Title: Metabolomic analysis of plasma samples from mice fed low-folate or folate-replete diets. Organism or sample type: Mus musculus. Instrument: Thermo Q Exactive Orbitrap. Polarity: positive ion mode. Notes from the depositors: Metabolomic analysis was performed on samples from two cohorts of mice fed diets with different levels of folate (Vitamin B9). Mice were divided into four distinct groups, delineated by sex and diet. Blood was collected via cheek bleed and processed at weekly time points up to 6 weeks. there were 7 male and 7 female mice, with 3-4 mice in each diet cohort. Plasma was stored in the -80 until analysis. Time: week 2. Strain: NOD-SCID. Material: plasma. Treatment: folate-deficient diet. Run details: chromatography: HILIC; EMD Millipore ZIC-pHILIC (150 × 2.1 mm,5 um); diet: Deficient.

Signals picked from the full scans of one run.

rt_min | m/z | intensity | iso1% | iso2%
18.37 | 478.794 | 2.2e5 | - | -
18.37 | 584.758 | 1.2e5 | - | -
18.37 | 292.882 | 1.1e5 | - | -
18.37 | 456.812 | 7.3e4 | - | -
18.39 | 266.865 | 8.1e5 | - | -
18.39 | 372.829 | 4.6e5 | - | -
18.39 | 212.085 | 1.5e5 | - | -
18.39 | 268.864 | 1.5e5 | - | -
18.39 | 518.786 | 1.3e5 | - | -
18.39 | 600.732 | 1.1e5 | - | -
18.41 | 224.912 | 2.5e5 | - | -
18.41 | 494.768 | 1.9e5 | - | -
18.41 | 534.760 | 1.0e5 | - | -
18.41 | 80.954 | 9.4e4 | - | -
18.41 | 89.068 | 7.7e4 | - | -
18.43 | 306.858 | 7.2e5 | - | -
18.43 | 200.894 | 4.6e5 | - | -
18.43 | 428.796 | 2.3e5 | - | -
18.43 | 510.742 | 2.0e5 | - | -
18.43 | 218.103 | 1.5e5 | - | -
18.43 | 332.162 | 9.3e4 | - | -
18.45 | 198.923 | 6.2e5 | - | -
18.45 | 322.832 | 5.6e5 | - | -
18.45 | 388.803 | 3.8e5 | - | -
18.45 | 245.979 | 2.4e5 | - | -
18.45 | 324.830 | 1.5e5 | - | -
18.45 | 308.856 | 1.4e5 | - | -
18.45 | 382.795 | 1.0e5 | - | -
18.45 | 143.927 | 1.0e5 | - | -
18.45 | 429.239 | 1.0e5 | - | -
18.45 | 374.827 | 9.4e4 | - | -
18.45 | 130.952 | 9.0e4 | - | -
18.45 | 472.786 | 8.7e4 | - | -
18.45 | 127.953 | 8.5e4 | - | -
18.45 | 430.794 | 8.4e4 | - | -
18.45 | 446.768 | 7.9e4 | - | -
18.45 | 218.866 | 7.8e4 | - | -
18.47 | 282.839 | 8.4e5 | - | -
18.47 | 338.806 | 3.6e5 | - | -
18.47 | 216.868 | 3.1e5 | - | -
18.47 | 404.777 | 3.0e5 | - | -
18.47 | 284.837 | 1.9e5 | - | -
18.47 | 444.770 | 1.8e5 | - | -
18.47 | 526.716 | 1.5e5 | - | -
18.47 | 420.751 | 1.4e5 | - | -
18.47 | 202.892 | 9.6e4 | - | -
18.47 | 173.057 | 9.3e4 | - | -
18.47 | 616.705 | 8.7e4 | - | -
18.47 | 366.821 | 7.5e4 | - | -
18.49 | 96.928 | 4.4e5 | - | -
18.49 | 314.787 | 1.3e5 | - | -
18.49 | 232.040 | 1.2e5 | - | -
18.49 | 390.801 | 1.1e5 | - | -
18.49 | 542.690 | 1.1e5 | - | -
18.49 | 277.095 | 1.0e5 | - | -
18.49 | 180.871 | 9.8e4 | - | -
18.49 | 550.734 | 9.2e4 | - | -
18.49 | 232.842 | 9.2e4 | - | -
18.49 | 240.886 | 8.9e4 | - | -
18.49 | 160.894 | 7.9e4 | - | -
18.49 | 260.857 | 7.5e4 | - | -
18.51 | 298.813 | 5.2e5 | - | -
18.51 | 300.811 | 1.5e5 | - | -
18.51 | 210.089 | 1.4e5 | - | -
18.51 | 229.120 | 1.4e5 | - | -
18.51 | 288.007 | 1.1e5 | - | -
18.51 | 266.151 | 8.4e4 | - | -
18.51 | 632.679 | 8.4e4 | - | -
18.51 | 87.044 | 7.6e4 | - | -
18.53 | 200.921 | 1.1e5 | - | -
18.53 | 462.742 | 7.4e4 | - | -
18.55 | 354.779 | 1.5e5 | - | -
18.55 | 138.919 | 1.4e5 | - | -
18.55 | 340.803 | 1.1e5 | - | -
18.55 | 460.744 | 1.0e5 | - | -
18.57 | 488.760 | 7.8e4 | - | -
18.59 | 160.967 | 1.0e5 | - | -
18.59 | 406.775 | 9.4e4 | - | -
18.66 | 212.081 | 7.4e4 | - | -
18.74 | 350.848 | 8.1e4 | - | -
18.82 | 250.892 | 4.7e5 | - | -
18.84 | 212.011 | 8.4e4 | - | -
18.84 | 434.334 | 7.7e4 | - | -
18.84 | 324.908 | 7.3e4 | - | -
18.88 | 421.173 | 3.7e5 | 21 | -
18.92 | 138.055 | 7.4e4 | - | -
18.96 | 218.896 | 1.0e5 | - | -
18.98 | 121.966 | 1.7e5 | - | -
18.98 | 111.055 | 1.4e5 | - | -
18.98 | 461.138 | 8.1e4 | - | -
19.02 | 212.081 | 9.8e4 | - | -
19.04 | 193.134 | 1.2e5 | - | -
19.04 | 173.137 | 8.8e4 | - | -
19.04 | 202.918 | 7.3e4 | - | -
19.06 | 192.131 | 9.8e4 | - | -
19.06 | 212.127 | 8.8e4 | - | -
19.08 | 168.138 | 2.0e5 | - | -
19.10 | 234.918 | 3.6e5 | - | -
19.16 | 209.069 | 9.7e4 | - | -
19.16 | 384.221 | 7.9e4 | - | -
19.20 | 233.915 | 1.7e5 | - | -
19.22 | 149.060 | 9.3e4 | - | -
19.24 | 276.195 | 3.3e5 | - | -
19.24 | 205.086 | 1.1e5 | - | -
19.24 | 171.138 | 8.6e4 | - | -
19.26 | 226.180 | 8.5e4 | - | -
19.26 | 185.127 | 7.3e4 | - | -
19.28 | 103.955 | 1.2e5 | - | -
19.28 | 128.082 | 7.8e4 | - | -
19.30 | 172.133 | 7.4e5 | - | -
19.32 | 152.047 | 3.4e5 | - | -
19.32 | 241.154 | 1.4e5 | - | -
19.34 | 125.071 | 5.5e5 | - | -
19.34 | 155.107 | 2.5e5 | - | -
19.34 | 86.060 | 1.4e5 | - | -
19.34 | 139.050 | 1.2e5 | - | -
19.36 | 175.119 | 4.0e5 | - | -
19.36 | 268.893 | 8.1e4 | - | -
19.36 | 226.937 | 7.5e4 | - | -
19.36 | 199.169 | 7.4e4 | - | -
19.39 | 112.087 | 7.4e5 | 7 | -
19.39 | 168.069 | 3.2e5 | - | -
19.39 | 212.081 | 1.4e5 | - | -
19.41 | 95.060 | 9.8e5 | - | -
19.41 | 156.077 | 2.7e5 | - | -
19.41 | 109.101 | 1.6e5 | - | -
19.41 | 173.117 | 1.3e5 | - | -
19.41 | 164.067 | 8.1e4 | - | -
19.43 | 228.196 | 2.2e5 | - | -
19.43 | 212.033 | 1.7e5 | - | -
19.43 | 313.175 | 1.2e5 | - | -
19.43 | 378.874 | 8.7e4 | - | -
19.47 | 157.083 | 8.3e4 | - | -
19.49 | 119.090 | 8.1e4 | - | -
19.51 | 162.076 | 7.3e4 | - | -
19.55 | 172.116 | 1.4e5 | - | -
19.57 | 194.118 | 2.3e5 | - | -
19.57 | 212.011 | 9.1e4 | - | -
19.57 | 240.142 | 7.3e4 | - | -
19.59 | 97.991 | 1.3e5 | - | -
19.59 | 162.929 | 1.1e5 | - | -
19.61 | 214.099 | 3.4e5 | - | -
19.61 | 212.103 | 2.7e5 | - | -
19.61 | 113.071 | 9.7e4 | - | -
19.61 | 97.040 | 7.3e4 | - | -
19.63 | 213.095 | 2.1e5 | - | -
19.63 | 400.244 | 1.6e5 | - | -
19.63 | 212.178 | 1.4e5 | - | -
19.63 | 257.149 | 1.2e5 | - | -
19.63 | 125.107 | 9.3e4 | - | -
19.65 | 166.975 | 1.0e5 | - | -
19.67 | 186.944 | 1.6e5 | - | -
19.71 | 212.087 | 2.8e5 | - | -
19.71 | 202.922 | 1.8e5 | - | -
19.71 | 297.960 | 1.3e5 | - | -
19.71 | 164.930 | 8.5e4 | - | -
19.73 | 327.008 | 2.1e5 | - | -
19.73 | 277.199 | 7.6e4 | - | -
19.75 | 383.217 | 2.7e5 | - | -
19.75 | 378.900 | 1.0e5 | - | -
19.75 | 217.107 | 9.2e4 | - | -
19.75 | 195.123 | 7.3e4 | - | -
19.77 | 405.199 | 3.2e5 | - | -
19.79 | 212.176 | 1.4e5 | - | -
19.81 | 296.926 | 1.8e5 | - | -
19.81 | 365.207 | 1.5e5 | 28 | -
19.81 | 197.017 | 1.3e5 | - | -
19.81 | 273.960 | 9.5e4 | - | -
19.83 | 235.913 | 1.4e5 | - | -
19.83 | 212.109 | 1.3e5 | - | -
19.83 | 74.096 | 1.2e5 | - | -
19.83 | 136.950 | 7.7e4 | - | -
19.85 | 123.040 | 1.9e5 | - | -
19.85 | 198.001 | 1.6e5 | - | -
19.85 | 174.001 | 9.3e4 | - | -
19.85 | 274.994 | 8.2e4 | - | -
19.85 | 189.148 | 7.2e4 | - | -
19.87 | 143.040 | 2.9e5 | - | -
19.87 | 142.086 | 7.2e4 | - | -
19.89 | 212.106 | 3.3e5 | 11 | -
19.89 | 375.937 | 1.1e5 | - | -
19.89 | 119.040 | 1.0e5 | - | -
19.89 | 274.932 | 8.3e4 | - | -
19.91 | 194.085 | 3.6e5 | - | -
19.91 | 374.903 | 3.1e5 | - | -
19.91 | 236.073 | 2.9e5 | - | -
19.91 | 193.095 | 1.8e5 | - | -
19.91 | 120.024 | 1.3e5 | - | -
19.91 | 311.945 | 1.1e5 | - | -
19.91 | 212.174 | 9.5e4 | - | -
19.91 | 147.113 | 8.0e4 | - | -
19.91 | 406.202 | 7.5e4 | - | -
19.93 | 235.080 | 5.1e5 | - | -
19.93 | 104.071 | 3.0e5 | - | -
19.93 | 274.944 | 1.7e5 | - | -
19.93 | 261.121 | 1.0e5 | - | -
19.93 | 257.968 | 7.6e4 | - | -
19.95 | 445.164 | 4.1e5 | - | -
19.95 | 154.044 | 1.1e5 | - | -
19.95 | 165.088 | 8.7e4 | - | -
